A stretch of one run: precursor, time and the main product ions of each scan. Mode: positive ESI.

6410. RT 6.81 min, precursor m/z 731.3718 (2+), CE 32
- 101.071 (14)
- 102.055 (11)
- 110.072 (100)
- 119.082 (14)
- 120.081 (35)
- 129.066 (12)
- 129.103 (77)
- 130.050 (14)
- 136.076 (43)
- 147.077 (19)
- 185.165 (15)
- 195.085 (16)
- 215.140 (15)
- 223.109 (11)
- 230.114 (10)
- 243.136 (10)
- 980.496 (10)
- 980.998 (10)

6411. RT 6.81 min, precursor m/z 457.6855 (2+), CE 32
- 86.096 (24)
- 88.039 (10)
- 110.071 (30)
- 141.102 (8)
- 156.102 (12)
- 159.091 (4)
- 183.113 (5)
- 201.124 (100)
- 202.127 (7)
- 229.118 (8)
- 253.093 (14)
- 349.126 (5)
- 350.110 (3)
- 367.136 (5)
- 368.124 (3)
- 482.163 (7)
- 686.253 (18)
- 687.258 (4)

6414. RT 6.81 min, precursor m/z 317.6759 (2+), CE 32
- 84.044 (33)
- 110.071 (100)
- 130.065 (90)
- 156.076 (68)
- 159.090 (25)
- 176.083 (27)
- 188.071 (34)
- 201.127 (29)
- 220.119 (22)
- 221.103 (45)
- 249.099 (82)
- 267.110 (72)
- 290.659 (50)
- 291.157 (33)
- 297.185 (48)
- 299.665 (37)
- 302.771 (26)
- 315.196 (65)

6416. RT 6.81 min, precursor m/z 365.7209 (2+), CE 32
- 72.081 (15)
- 84.045 (19)
- 84.081 (21)
- 86.097 (67)
- 102.055 (10)
- 129.069 (17)
- 129.102 (100)
- 130.050 (6)
- 138.055 (6)
- 148.060 (19)
- 197.129 (50)
- 215.139 (17)
- 242.186 (20)
- 244.657 (5)
- 247.130 (16)
- 341.256 (6)
- 375.224 (24)
- 488.308 (16)

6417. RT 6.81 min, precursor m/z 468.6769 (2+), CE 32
- 86.097 (21)
- 88.039 (9)
- 110.072 (40)
- 156.102 (7)
- 159.092 (48)
- 188.070 (21)
- 201.124 (61)
- 205.098 (10)
- 227.078 (7)
- 253.093 (12)
- 320.124 (7)
- 468.676 (100)
- 480.175 (11)
- 708.236 (15)
- 710.273 (9)
- 732.268 (9)
- 750.259 (9)
- 914.371 (8)

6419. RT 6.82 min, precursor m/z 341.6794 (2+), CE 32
- 56.802 (6)
- 70.029 (11)
- 86.096 (67)
- 87.054 (5)
- 110.071 (40)
- 155.116 (8)
- 156.077 (100)
- 164.857 (6)
- 186.087 (8)
- 201.124 (96)
- 227.747 (6)
- 229.119 (8)
- 269.163 (9)
- 453.988 (7)
- 454.241 (12)
- 455.233 (8)

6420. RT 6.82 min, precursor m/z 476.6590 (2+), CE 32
- 86.096 (10)
- 110.071 (21)
- 130.066 (22)
- 132.081 (13)
- 159.092 (100)
- 188.071 (16)
- 201.123 (8)
- 259.096 (9)
- 272.102 (10)
- 317.108 (10)
- 329.615 (11)
- 365.612 (9)
- 374.615 (17)
- 410.136 (8)
- 419.146 (11)
- 467.655 (41)
- 468.154 (16)
- 476.660 (54)

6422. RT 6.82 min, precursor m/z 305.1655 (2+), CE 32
- 60.045 (24)
- 84.081 (52)
- 88.039 (11)
- 106.050 (66)
- 120.081 (100)
- 121.085 (7)
- 129.102 (34)
- 201.122 (9)
- 202.873 (14)
- 209.091 (8)
- 218.869 (28)
- 220.885 (20)
- 226.119 (8)
- 231.148 (7)
- 235.110 (8)
- 259.143 (15)
- 287.647 (9)
- 357.215 (10)

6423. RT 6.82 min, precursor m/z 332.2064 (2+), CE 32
- 62.814 (9)
- 70.065 (9)
- 72.081 (51)
- 85.029 (23)
- 93.279 (8)
- 103.441 (8)
- 110.071 (38)
- 120.046 (8)
- 125.096 (14)
- 137.213 (8)
- 156.593 (16)
- 171.102 (17)
- 189.113 (24)
- 213.099 (19)
- 308.692 (9)
- 312.173 (27)
- 315.196 (16)
- 332.205 (100)

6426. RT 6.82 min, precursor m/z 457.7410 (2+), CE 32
- 86.096 (23)
- 88.039 (9)
- 110.071 (29)
- 141.102 (8)
- 156.102 (13)
- 159.092 (4)
- 183.113 (5)
- 188.071 (4)
- 201.123 (100)
- 202.127 (7)
- 229.119 (9)
- 253.093 (14)
- 349.126 (5)
- 367.137 (6)
- 368.120 (3)
- 482.162 (8)
- 686.253 (16)
- 687.258 (5)

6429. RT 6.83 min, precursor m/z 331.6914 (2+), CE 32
- 51.078 (87)
- 72.081 (89)
- 84.080 (82)
- 85.029 (94)
- 98.984 (99)
- 102.420 (79)
- 108.859 (68)
- 110.072 (100)
- 111.924 (77)
- 119.609 (64)
- 123.772 (72)
- 267.727 (67)
- 594.835 (71)

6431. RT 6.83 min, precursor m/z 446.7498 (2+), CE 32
- 70.065 (98)
- 72.614 (22)
- 84.045 (23)
- 86.096 (46)
- 110.071 (64)
- 115.841 (18)
- 129.102 (29)
- 130.050 (27)
- 195.112 (31)
- 213.125 (37)
- 243.638 (100)
- 292.166 (79)
- 389.214 (34)
- 649.474 (22)
- 771.646 (25)

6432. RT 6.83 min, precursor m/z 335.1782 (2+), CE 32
- 91.054 (10)
- 110.071 (46)
- 119.049 (14)
- 136.076 (100)
- 147.045 (11)
- 156.077 (81)
- 297.185 (20)
- 301.130 (19)
- 302.117 (6)
- 315.195 (29)
- 317.167 (28)
- 317.670 (11)
- 319.140 (36)
- 326.171 (13)
- 333.206 (8)
- 424.257 (8)
- 470.265 (21)
- 488.273 (11)

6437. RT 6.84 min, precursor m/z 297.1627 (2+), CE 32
- 73.047 (3)
- 265.021 (6)
- 266.995 (4)
- 281.051 (20)
- 283.030 (18)
- 299.062 (100)
- 300.064 (4)

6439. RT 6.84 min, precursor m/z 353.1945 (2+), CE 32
- 84.045 (29)
- 86.096 (68)
- 106.050 (64)
- 110.072 (98)
- 130.050 (29)
- 147.077 (48)
- 181.107 (22)
- 192.077 (32)
- 209.104 (100)
- 215.057 (23)
- 273.054 (28)
- 291.066 (43)
- 309.081 (54)
- 335.102 (39)
- 335.183 (93)
- 344.189 (25)
- 355.176 (36)
- 546.578 (25)

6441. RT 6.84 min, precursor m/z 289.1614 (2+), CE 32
- 53.158 (1)
- 72.286 (1)
- 98.241 (1)
- 110.071 (2)
- 110.641 (1)
- 156.077 (4)
- 227.111 (1)
- 230.062 (1)
- 242.931 (2)
- 272.620 (9)
- 273.122 (3)
- 289.163 (100)
- 302.807 (1)

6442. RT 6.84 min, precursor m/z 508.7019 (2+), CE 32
- 72.081 (100)
- 84.044 (32)
- 86.097 (83)
- 101.071 (24)
- 102.055 (14)
- 110.071 (23)
- 129.102 (16)
- 185.165 (68)
- 201.124 (20)
- 213.160 (18)
- 462.287 (13)
- 591.296 (18)
- 646.315 (17)
- 646.813 (33)
- 647.312 (21)
- 655.325 (33)
- 655.822 (26)
- 711.872 (18)

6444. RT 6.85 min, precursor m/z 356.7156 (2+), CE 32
- 72.081 (20)
- 84.044 (23)
- 84.081 (46)
- 86.096 (64)
- 93.043 (11)
- 120.081 (31)
- 129.103 (100)
- 148.060 (17)
- 172.619 (11)
- 184.170 (11)
- 197.128 (42)
- 231.019 (13)
- 242.187 (14)
- 338.137 (18)
- 375.222 (20)

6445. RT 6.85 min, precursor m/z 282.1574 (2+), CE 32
- 67.664 (11)
- 87.008 (11)
- 93.070 (11)
- 110.072 (46)
- 113.536 (11)
- 156.076 (58)
- 167.092 (23)
- 195.087 (31)
- 213.099 (67)
- 235.869 (19)
- 246.157 (46)
- 253.882 (43)
- 264.159 (43)
- 272.620 (16)
- 285.011 (15)
- 297.187 (34)
- 300.063 (100)
- 315.199 (25)

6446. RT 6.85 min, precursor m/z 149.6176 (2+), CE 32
- 71.929 (17)
- 84.960 (100)
- 89.073 (24)
- 103.089 (19)
- 105.934 (21)
- 121.028 (22)
- 296.352 (20)

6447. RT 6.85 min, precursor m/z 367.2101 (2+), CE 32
- 84.044 (12)
- 86.097 (100)
- 110.072 (29)
- 129.102 (25)
- 133.061 (16)
- 139.059 (11)
- 197.128 (14)
- 251.150 (23)
- 265.621 (9)
- 280.398 (10)
- 315.196 (17)
- 344.208 (14)
- 349.201 (12)
- 367.209 (17)
- 383.206 (17)
- 442.283 (12)
- 602.315 (22)

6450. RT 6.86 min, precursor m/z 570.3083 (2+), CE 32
- 84.045 (61)
- 84.081 (40)
- 86.097 (91)
- 101.071 (40)
- 110.071 (97)
- 129.102 (63)
- 130.050 (24)
- 136.075 (37)
- 187.144 (98)
- 223.108 (63)
- 251.100 (22)
- 460.282 (39)
- 516.517 (22)
- 570.310 (100)
- 688.042 (23)
- 688.352 (28)
- 688.680 (23)
- 689.015 (25)

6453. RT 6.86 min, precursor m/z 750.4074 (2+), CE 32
- 129.102 (92)
- 130.050 (43)
- 147.077 (65)
- 185.165 (100)
- 213.160 (56)
- 226.119 (48)
- 231.098 (39)
- 241.082 (36)
- 243.141 (33)
- 257.121 (44)
- 258.108 (39)
- 275.135 (34)
- 341.219 (34)
- 403.231 (46)
- 517.275 (45)
- 588.312 (93)
- 687.376 (48)
- 912.500 (32)

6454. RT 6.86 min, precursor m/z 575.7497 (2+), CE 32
- 86.096 (7)
- 93.045 (4)
- 110.071 (100)
- 138.066 (5)
- 164.118 (13)
- 201.123 (4)
- 209.140 (32)
- 237.135 (20)
- 253.093 (8)
- 334.151 (4)
- 352.160 (4)
- 402.192 (5)
- 416.190 (4)
- 473.705 (17)
- 474.206 (6)
- 575.750 (54)
- 694.315 (6)
- 914.366 (7)

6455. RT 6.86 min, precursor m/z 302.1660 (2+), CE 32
- 84.044 (11)
- 86.096 (20)
- 112.087 (11)
- 130.065 (47)
- 146.060 (13)
- 159.092 (59)
- 170.060 (11)
- 188.070 (65)
- 205.098 (12)
- 240.146 (11)
- 268.141 (48)
- 269.126 (19)
- 270.158 (100)
- 270.659 (27)
- 284.155 (12)
- 286.151 (14)
- 353.229 (12)
- 381.223 (15)

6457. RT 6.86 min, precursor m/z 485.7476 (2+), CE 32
- 84.045 (38)
- 84.081 (27)
- 86.097 (55)
- 87.055 (20)
- 88.039 (24)
- 110.071 (82)
- 129.102 (35)
- 133.061 (26)
- 136.075 (16)
- 156.077 (44)
- 201.123 (100)
- 229.118 (13)
- 462.297 (16)
- 566.334 (14)
- 566.660 (16)
- 571.662 (24)
- 572.007 (19)
- 572.332 (67)

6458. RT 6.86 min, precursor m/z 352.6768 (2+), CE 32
- 60.045 (30)
- 84.044 (23)
- 86.096 (100)
- 88.040 (10)
- 102.055 (9)
- 106.050 (82)
- 129.066 (17)
- 201.125 (10)
- 212.101 (10)
- 240.098 (32)
- 268.141 (7)
- 291.068 (7)
- 326.156 (9)
- 335.101 (7)
- 355.123 (35)
- 373.136 (13)
- 440.217 (7)
- 486.217 (6)

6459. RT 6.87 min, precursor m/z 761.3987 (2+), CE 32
- 110.072 (4)
- 129.102 (4)
- 130.050 (2)
- 185.165 (8)
- 213.162 (2)
- 257.125 (2)
- 548.318 (2)
- 610.284 (3)
- 655.321 (2)
- 688.365 (3)
- 709.362 (2)
- 752.873 (3)
- 761.399 (100)
- 822.445 (2)
- 951.485 (2)
- 1080.516 (3)
- 1181.590 (5)
- 1247.657 (2)

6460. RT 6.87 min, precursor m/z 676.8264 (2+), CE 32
- 110.072 (81)
- 129.103 (32)
- 130.050 (30)
- 136.075 (30)
- 147.077 (35)
- 161.093 (44)
- 171.077 (32)
- 189.087 (31)
- 317.195 (25)
- 416.262 (100)
- 531.286 (25)
- 582.781 (30)
- 632.331 (37)
- 798.367 (66)
- 798.701 (33)
- 876.462 (72)
- 933.492 (53)
- 1164.588 (26)

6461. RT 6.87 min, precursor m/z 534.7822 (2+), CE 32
- 84.045 (27)
- 84.081 (41)
- 86.097 (49)
- 100.076 (17)
- 101.071 (15)
- 110.072 (33)
- 129.103 (97)
- 130.049 (9)
- 136.076 (62)
- 147.077 (9)
- 156.077 (11)
- 173.129 (100)
- 201.124 (29)
- 235.145 (11)
- 260.197 (9)
- 517.323 (17)
- 705.376 (12)
- 868.432 (29)

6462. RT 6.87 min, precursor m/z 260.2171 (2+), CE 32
- 58.066 (17)
- 83.086 (11)
- 84.081 (16)
- 85.029 (100)
- 112.112 (35)
- 168.926 (17)
- 183.913 (20)
- 185.929 (19)
- 201.112 (27)
- 201.660 (67)
- 203.939 (16)
- 210.173 (27)
- 210.675 (11)
- 213.961 (26)
- 219.140 (14)
- 227.939 (19)
- 231.971 (14)
- 251.706 (31)

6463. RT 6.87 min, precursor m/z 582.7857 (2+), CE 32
- 84.045 (62)
- 84.081 (40)
- 86.096 (89)
- 101.071 (25)
- 102.055 (19)
- 110.072 (79)
- 129.102 (60)
- 136.076 (100)
- 181.094 (19)
- 186.123 (29)
- 187.145 (20)
- 223.109 (32)
- 292.129 (20)
- 416.263 (25)
- 571.281 (28)
- 625.621 (20)
- 661.361 (22)
- 768.402 (48)

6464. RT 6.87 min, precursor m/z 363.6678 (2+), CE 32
- 60.045 (15)
- 84.044 (33)
- 86.096 (100)
- 102.055 (14)
- 106.050 (58)
- 128.032 (42)
- 129.066 (22)
- 212.102 (10)
- 240.098 (30)
- 305.122 (14)
- 354.203 (10)
- 355.124 (35)
- 377.106 (30)
- 395.115 (15)
- 440.219 (12)
- 468.203 (13)
- 469.223 (16)
- 490.191 (19)

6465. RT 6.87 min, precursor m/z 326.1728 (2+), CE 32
- 58.186 (22)
- 70.500 (29)
- 83.102 (21)
- 84.045 (35)
- 86.097 (32)
- 96.189 (26)
- 98.984 (31)
- 110.072 (95)
- 119.049 (25)
- 136.076 (99)
- 136.547 (24)
- 156.078 (100)
- 208.030 (50)
- 317.174 (52)
- 319.146 (49)
- 396.878 (25)
- 621.962 (32)

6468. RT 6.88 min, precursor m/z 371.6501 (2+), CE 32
- 60.045 (9)
- 84.045 (42)
- 86.096 (31)
- 129.067 (8)
- 298.615 (11)
- 305.131 (7)
- 307.129 (12)
- 319.129 (20)
- 319.624 (13)
- 328.136 (9)
- 345.126 (7)
- 353.639 (13)
- 354.132 (30)
- 354.631 (11)
- 362.645 (100)
- 363.143 (49)
- 363.641 (8)
- 371.650 (21)

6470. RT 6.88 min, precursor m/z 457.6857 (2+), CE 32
- 70.065 (5)
- 84.044 (4)
- 86.096 (31)
- 88.039 (7)
- 110.072 (34)
- 141.102 (6)
- 156.102 (10)
- 183.112 (5)
- 201.081 (4)
- 201.124 (100)
- 202.127 (7)
- 229.119 (8)
- 253.092 (13)
- 349.121 (4)
- 413.249 (4)
- 482.161 (5)
- 686.253 (18)
- 687.257 (4)

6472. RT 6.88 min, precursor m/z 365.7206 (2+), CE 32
- 70.065 (13)
- 84.044 (48)
- 84.081 (21)
- 86.096 (29)
- 129.140 (17)
- 138.055 (100)
- 168.066 (65)
- 204.085 (20)
- 336.930 (24)

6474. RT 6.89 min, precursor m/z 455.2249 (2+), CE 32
- 84.045 (97)
- 86.096 (61)
- 101.071 (46)
- 129.067 (23)
- 132.102 (51)
- 136.088 (21)
- 153.067 (17)
- 164.082 (100)
- 197.130 (24)
- 240.098 (12)
- 242.150 (24)
- 243.134 (43)
- 277.166 (23)
- 316.643 (21)
- 354.166 (16)
- 391.207 (12)
- 460.230 (17)
- 478.245 (12)

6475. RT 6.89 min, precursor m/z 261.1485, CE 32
- 58.065 (19)
- 84.081 (18)
- 93.070 (19)
- 95.086 (22)
- 112.113 (28)
- 121.065 (21)
- 143.086 (24)
- 159.080 (18)
- 163.075 (63)
- 173.133 (18)
- 183.117 (27)
- 201.128 (66)
- 202.162 (24)
- 203.109 (31)
- 215.145 (29)
- 219.137 (36)
- 233.155 (39)
- 243.139 (100)

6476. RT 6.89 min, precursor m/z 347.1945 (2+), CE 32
- 84.044 (100)
- 110.071 (82)
- 156.077 (52)
- 221.105 (46)
- 249.099 (53)
- 267.110 (50)
- 289.214 (28)
- 291.669 (38)
- 292.161 (100)
- 292.663 (25)
- 299.202 (32)
- 300.673 (38)
- 311.663 (44)
- 312.168 (43)
- 320.672 (60)
- 324.133 (54)
- 583.315 (25)
- 601.317 (25)

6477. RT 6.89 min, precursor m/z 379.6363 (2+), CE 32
- 60.045 (13)
- 84.044 (100)
- 86.097 (84)
- 102.055 (27)
- 106.050 (33)
- 110.072 (12)
- 120.081 (13)
- 129.065 (18)
- 284.034 (15)
- 285.038 (9)
- 312.030 (21)
- 344.102 (10)
- 353.111 (44)
- 353.612 (14)
- 361.624 (14)
- 362.119 (43)
- 370.624 (32)
- 371.129 (18)

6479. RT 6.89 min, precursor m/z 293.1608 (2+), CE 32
- 70.066 (10)
- 84.045 (10)
- 86.096 (25)
- 112.086 (13)
- 130.065 (41)
- 132.082 (11)
- 146.059 (12)
- 159.092 (59)
- 170.061 (11)
- 188.071 (42)
- 240.148 (11)
- 248.901 (14)
- 268.141 (55)
- 270.157 (100)
- 270.660 (29)
- 353.230 (13)
- 381.222 (10)
- 456.252 (10)

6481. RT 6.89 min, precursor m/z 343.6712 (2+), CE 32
- 59.040 (9)
- 70.064 (11)
- 72.539 (10)
- 84.045 (87)
- 86.096 (100)
- 106.050 (21)
- 116.070 (12)
- 129.065 (26)
- 195.074 (10)
- 201.124 (56)
- 215.875 (10)
- 240.099 (21)
- 297.870 (17)
- 302.777 (11)
- 315.884 (16)
- 326.152 (70)
- 326.656 (13)
- 355.126 (20)

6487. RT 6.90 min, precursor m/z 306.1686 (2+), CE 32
- 84.045 (86)
- 115.321 (83)
- 117.556 (100)
- 218.877 (84)
- 219.869 (97)
- 415.052 (93)

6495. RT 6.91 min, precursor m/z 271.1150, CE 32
- 84.960 (25)
- 90.037 (19)
- 123.041 (46)
- 137.059 (19)
- 197.079 (75)
- 200.917 (30)
- 256.908 (42)
- 257.032 (15)
- 257.901 (18)
- 271.114 (100)

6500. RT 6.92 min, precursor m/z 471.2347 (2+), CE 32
- 72.081 (100)
- 84.044 (28)
- 84.081 (17)
- 86.097 (67)
- 101.071 (16)
- 129.103 (14)
- 130.050 (13)
- 136.076 (14)
- 147.077 (15)
- 185.164 (38)
- 471.236 (14)
- 590.271 (14)
- 590.766 (19)
- 591.263 (12)
- 599.277 (26)
- 599.776 (18)
- 655.815 (30)
- 656.318 (25)

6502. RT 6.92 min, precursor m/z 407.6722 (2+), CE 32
- 70.065 (67)
- 84.045 (14)
- 84.081 (23)
- 86.097 (59)
- 110.071 (18)
- 116.071 (100)
- 129.102 (42)
- 133.060 (14)
- 349.185 (43)
- 359.885 (12)
- 360.219 (13)
- 361.405 (32)
- 361.909 (21)
- 375.426 (15)
- 434.264 (15)
- 539.326 (19)
- 539.822 (12)
- 553.325 (23)

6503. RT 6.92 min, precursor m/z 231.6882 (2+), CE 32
- 72.081 (45)
- 84.960 (19)
- 85.028 (29)
- 86.097 (12)
- 129.137 (12)
- 143.070 (43)
- 171.011 (12)
- 183.912 (100)
- 188.924 (16)
- 198.986 (15)
- 199.022 (29)
- 199.944 (31)
- 201.923 (30)
- 213.958 (31)
- 214.170 (60)
- 217.035 (61)
- 217.955 (37)
- 391.298 (23)

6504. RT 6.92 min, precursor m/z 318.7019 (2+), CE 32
- 86.097 (35)
- 110.071 (29)
- 128.071 (30)
- 132.082 (9)
- 132.102 (30)
- 142.050 (13)
- 156.076 (17)
- 159.077 (100)
- 176.107 (19)
- 187.072 (53)
- 202.874 (16)
- 205.084 (18)
- 218.868 (15)
- 220.883 (23)
- 275.137 (20)
- 284.173 (16)
- 304.945 (13)
- 322.950 (13)

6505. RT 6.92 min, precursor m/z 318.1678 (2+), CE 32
- 63.711 (5)
- 72.933 (8)
- 86.096 (33)
- 90.032 (6)
- 110.072 (19)
- 132.102 (37)
- 141.067 (9)
- 142.049 (8)
- 156.077 (10)
- 159.076 (100)
- 187.072 (52)
- 202.871 (8)
- 203.142 (8)
- 205.081 (17)
- 220.883 (7)
- 254.150 (8)

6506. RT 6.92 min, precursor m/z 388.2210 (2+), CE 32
- 70.066 (11)
- 80.317 (8)
- 98.869 (8)
- 101.675 (10)
- 110.072 (35)
- 120.081 (25)
- 156.076 (15)
- 215.873 (10)
- 268.142 (13)
- 285.143 (9)
- 286.153 (21)
- 302.764 (8)
- 347.210 (11)
- 370.216 (44)
- 379.216 (61)
- 379.718 (25)
- 388.223 (100)

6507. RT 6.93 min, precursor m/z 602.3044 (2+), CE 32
- 84.045 (25)
- 84.080 (16)
- 86.097 (29)
- 101.071 (14)
- 102.055 (6)
- 110.071 (48)
- 120.081 (6)
- 129.102 (27)
- 136.076 (13)
- 147.077 (8)
- 186.124 (9)
- 201.124 (7)
- 232.141 (12)
- 460.277 (14)
- 461.280 (6)
- 462.296 (7)
- 593.296 (8)
- 602.306 (100)

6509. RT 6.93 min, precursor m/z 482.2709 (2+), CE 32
- 70.065 (33)
- 72.081 (14)
- 74.060 (32)
- 84.044 (23)
- 84.081 (19)
- 86.097 (25)
- 110.071 (100)
- 129.103 (23)
- 136.076 (24)
- 156.076 (11)
- 201.124 (32)
- 213.123 (14)
- 327.679 (13)
- 404.224 (11)
- 419.851 (18)
- 519.252 (19)
- 602.937 (13)
- 603.292 (14)

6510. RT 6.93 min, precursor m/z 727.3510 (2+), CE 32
- 101.071 (16)
- 102.055 (14)
- 110.071 (57)
- 120.081 (15)
- 129.102 (32)
- 130.051 (19)
- 136.076 (100)
- 137.079 (14)
- 138.056 (16)
- 147.077 (21)
- 185.166 (16)
- 231.099 (10)
- 235.144 (38)
- 263.139 (17)
- 705.338 (15)
- 727.350 (67)
- 959.003 (31)
- 959.494 (16)

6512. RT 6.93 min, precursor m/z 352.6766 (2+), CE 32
- 56.801 (25)
- 86.097 (61)
- 89.448 (25)
- 110.071 (100)
- 111.329 (25)
- 117.703 (30)
- 132.157 (27)
- 159.014 (29)
- 217.630 (28)
- 249.097 (30)
- 297.176 (28)
- 321.091 (38)
- 423.926 (29)

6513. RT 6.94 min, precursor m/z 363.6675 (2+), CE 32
- 68.351 (55)
- 70.065 (68)
- 73.625 (51)
- 103.723 (60)
- 216.089 (88)
- 228.886 (69)
- 302.812 (100)
- 460.727 (56)
- 571.056 (69)

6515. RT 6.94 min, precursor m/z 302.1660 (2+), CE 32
- 55.490 (19)
- 65.323 (18)
- 67.475 (17)
- 72.081 (100)
- 76.921 (17)
- 77.897 (17)
- 79.678 (17)
- 134.697 (24)
- 247.055 (22)
- 288.066 (26)
- 466.188 (32)

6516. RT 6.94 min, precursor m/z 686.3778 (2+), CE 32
- 101.071 (62)
- 129.102 (86)
- 130.050 (26)
- 147.077 (46)
- 185.165 (100)
- 213.160 (54)
- 226.119 (46)
- 231.098 (28)
- 243.143 (27)
- 259.092 (21)
- 275.171 (41)
- 341.219 (26)
- 389.214 (31)
- 460.251 (68)
- 559.321 (33)
- 571.299 (33)
- 580.297 (23)
- 1031.541 (37)

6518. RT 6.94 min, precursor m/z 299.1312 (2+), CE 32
- 55.055 (6)
- 72.081 (80)
- 84.045 (4)
- 130.065 (4)
- 154.058 (5)
- 163.063 (4)
- 176.568 (5)
- 226.594 (28)
- 227.096 (4)
- 240.592 (5)
- 249.597 (6)
- 281.051 (5)
- 299.131 (100)
- 301.059 (7)
- 351.134 (11)
- 369.144 (13)
- 498.187 (23)
- 499.189 (5)

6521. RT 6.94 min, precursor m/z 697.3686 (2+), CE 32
- 101.071 (9)
- 110.071 (5)
- 129.102 (7)
- 130.050 (4)
- 136.076 (3)
- 147.077 (5)
- 185.165 (13)
- 213.160 (4)
- 582.781 (3)
- 591.291 (4)
- 688.857 (6)
- 694.372 (3)
- 697.371 (100)
- 823.431 (3)
- 907.445 (3)
- 952.475 (3)
- 1053.517 (8)
- 1181.589 (3)

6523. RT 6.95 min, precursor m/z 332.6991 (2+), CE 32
- 55.055 (8)
- 72.081 (100)
- 110.071 (41)
- 213.098 (20)
- 237.134 (7)
- 299.200 (6)
- 300.690 (11)
- 309.697 (47)
- 310.200 (17)
- 312.168 (11)
- 314.691 (6)
- 315.194 (5)
- 332.695 (9)
- 426.275 (10)
- 444.284 (18)
- 529.307 (7)
- 547.313 (28)
- 548.314 (7)

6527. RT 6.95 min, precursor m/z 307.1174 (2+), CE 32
- 55.055 (7)
- 72.081 (100)
- 84.045 (18)
- 102.055 (15)
- 118.086 (17)
- 171.049 (16)
- 234.581 (23)
- 248.578 (8)
- 255.111 (11)
- 258.055 (9)
- 267.054 (7)
- 284.116 (10)
- 307.117 (31)
- 322.084 (9)
- 339.111 (14)
- 367.107 (30)
- 385.117 (13)
- 496.149 (18)

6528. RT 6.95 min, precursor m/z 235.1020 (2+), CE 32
- 84.045 (10)
- 84.959 (10)
- 86.096 (100)
- 86.827 (9)
- 102.055 (16)
- 108.769 (9)
- 161.058 (8)
- 171.050 (13)
- 212.071 (14)
- 220.984 (21)
- 241.088 (10)
- 259.096 (27)
- 277.108 (22)
- 284.092 (12)
- 301.108 (21)
- 356.113 (61)
- 374.121 (14)

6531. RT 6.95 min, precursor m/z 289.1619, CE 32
- 84.081 (95)
- 216.875 (39)
- 226.123 (84)
- 242.929 (100)

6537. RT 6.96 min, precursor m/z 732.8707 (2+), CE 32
- 110.071 (36)
- 119.082 (93)
- 129.102 (61)
- 130.050 (25)
- 136.076 (54)
- 195.077 (37)
- 217.082 (25)
- 226.121 (28)
- 230.114 (81)
- 243.146 (27)
- 245.077 (49)
- 358.162 (28)
- 389.209 (29)
- 503.256 (32)
- 666.322 (62)
- 732.875 (100)
- 765.388 (40)
- 1235.631 (43)

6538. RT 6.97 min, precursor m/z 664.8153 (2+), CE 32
- 110.071 (92)
- 130.066 (5)
- 159.092 (9)
- 186.124 (10)
- 195.087 (5)
- 213.098 (47)
- 312.167 (5)
- 462.297 (6)
- 563.787 (14)
- 564.289 (7)
- 613.300 (5)
- 627.300 (10)
- 627.802 (5)
- 664.816 (100)
- 1017.465 (8)
- 1088.538 (7)
- 1116.535 (13)
- 1117.520 (6)

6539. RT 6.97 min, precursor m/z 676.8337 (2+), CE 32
- 101.071 (12)
- 110.071 (60)
- 129.102 (10)
- 136.076 (18)
- 157.097 (19)
- 182.082 (14)
- 185.092 (14)
- 185.165 (13)
- 204.134 (18)
- 235.119 (17)
- 341.195 (13)
- 420.239 (11)
- 438.245 (32)
- 564.776 (71)
- 565.277 (29)
- 676.832 (100)
- 944.452 (9)
- 1031.494 (12)

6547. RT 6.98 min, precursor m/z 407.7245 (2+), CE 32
- 70.029 (27)
- 70.065 (100)
- 84.044 (27)
- 86.096 (27)
- 110.071 (20)
- 116.070 (44)
- 129.066 (18)
- 129.103 (18)
- 133.061 (51)
- 203.101 (65)
- 244.091 (34)
- 349.183 (69)
- 350.188 (17)
- 361.411 (49)
- 361.912 (23)
- 367.209 (16)
- 499.269 (20)
- 571.353 (37)

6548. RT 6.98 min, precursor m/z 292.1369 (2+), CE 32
- 61.183 (11)
- 72.081 (100)
- 84.044 (12)
- 94.579 (10)
- 118.087 (12)
- 139.805 (10)
- 186.076 (11)
- 197.593 (22)
- 205.604 (13)
- 206.597 (13)
- 219.866 (12)
- 233.587 (13)
- 261.890 (17)
- 277.924 (17)
- 438.191 (14)
- 462.669 (10)
- 466.185 (25)
- 484.167 (13)

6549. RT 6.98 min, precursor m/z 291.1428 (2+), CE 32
- 61.476 (11)
- 72.081 (27)
- 75.473 (12)
- 126.819 (10)
- 202.871 (17)
- 208.802 (11)
- 208.884 (25)
- 218.604 (18)
- 218.867 (100)
- 220.881 (21)
- 230.868 (13)
- 233.081 (17)
- 248.952 (12)
- 279.473 (12)

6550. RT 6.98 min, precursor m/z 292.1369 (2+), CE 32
- 51.886 (14)
- 72.081 (100)
- 119.466 (12)
- 167.035 (21)
- 197.045 (14)
- 197.591 (25)
- 214.069 (14)
- 219.600 (20)
- 232.084 (16)
- 261.889 (38)
- 274.090 (17)
- 277.918 (23)
- 442.388 (14)
- 466.194 (28)

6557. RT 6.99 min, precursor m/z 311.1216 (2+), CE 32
- 100.951 (28)
- 123.837 (33)
- 208.883 (42)
- 218.867 (43)
- 225.041 (33)
- 236.878 (39)
- 264.870 (30)
- 296.917 (100)
- 302.821 (47)
- 533.886 (32)
- 545.946 (32)

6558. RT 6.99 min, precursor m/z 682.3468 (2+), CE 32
- 129.102 (100)
- 136.076 (78)
- 181.061 (44)
- 226.082 (60)
- 226.121 (41)
- 227.066 (66)
- 243.143 (55)
- 244.093 (82)
- 355.124 (46)
- 356.111 (55)
- 373.135 (77)
- 469.195 (68)
- 486.221 (45)
- 503.254 (41)
- 666.322 (85)
- 673.342 (59)
- 673.839 (47)
- 765.390 (56)

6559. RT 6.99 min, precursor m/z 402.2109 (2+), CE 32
- 72.081 (54)
- 86.097 (6)
- 87.055 (20)
- 88.040 (4)
- 102.055 (4)
- 116.035 (4)
- 133.061 (100)
- 203.103 (21)
- 213.090 (4)
- 215.100 (6)
- 215.142 (4)
- 231.098 (32)
- 232.132 (8)
- 243.135 (5)
- 259.094 (5)
- 360.141 (24)
- 473.228 (13)
- 572.291 (6)

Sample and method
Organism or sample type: Homo sapiens
Mass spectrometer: Thermo Q Exactive HF-X Orbitrap
Run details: material: seminal plasma; clinical group: low semen quality; birth outcome: Live birth; seminal quality: LSQ
Project: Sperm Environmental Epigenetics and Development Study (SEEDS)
